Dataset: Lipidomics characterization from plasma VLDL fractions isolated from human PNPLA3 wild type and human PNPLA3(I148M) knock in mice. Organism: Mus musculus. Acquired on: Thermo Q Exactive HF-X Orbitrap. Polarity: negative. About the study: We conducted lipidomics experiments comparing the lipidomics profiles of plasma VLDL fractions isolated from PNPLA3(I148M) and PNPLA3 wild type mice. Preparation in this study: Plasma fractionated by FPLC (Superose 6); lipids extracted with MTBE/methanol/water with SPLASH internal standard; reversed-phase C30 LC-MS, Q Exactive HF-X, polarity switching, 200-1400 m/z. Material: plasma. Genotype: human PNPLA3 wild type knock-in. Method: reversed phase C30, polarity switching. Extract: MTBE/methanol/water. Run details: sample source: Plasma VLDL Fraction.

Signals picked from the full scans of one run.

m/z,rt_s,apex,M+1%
285.9091,360,5.2e4,-
221.8006,361,6.3e4,-
508.8932,361,5.7e4,-
230.9560,361,5.2e4,-
262.9897,362,7.2e4,-
235.9192,362,5.6e4,-
356.8882,362,4.3e4,-
242.1765,363,5.7e4,-
490.8586,366,6.1e4,-
227.0280,366,5.3e4,-
472.9109,366,4.8e4,-
357.9047,367,7.3e4,-
346.8598,367,7.1e4,-
249.2140,368,6.5e4,-
346.9973,370,6.2e4,-
248.8306,372,7.9e4,-
376.0677,373,6.2e4,-
312.9200,373,4.6e4,-
353.9545,374,5.4e4,-
348.8825,375,5.2e4,-
230.9560,376,5.8e4,-
285.9091,376,4.6e4,-
394.8913,376,4.2e4,-
548.8826,376,6.0e4,-
251.0917,377,7.4e4,-
480.9609,377,6.1e4,-
230.0417,377,5.0e4,-
621.8671,377,4.4e4,-
229.0081,378,5.8e4,-
218.0781,379,4.5e4,-
227.9066,379,3.9e4,-
212.9648,381,6.4e4,-
638.8128,382,7.8e4,-
346.8846,382,7.0e4,-
357.9046,382,5.1e4,-
346.8598,384,6.3e4,-
312.9198,384,4.9e4,-
224.9376,384,1.2e5,-
582.8828,384,8.1e4,-
304.9144,384,6.4e4,-
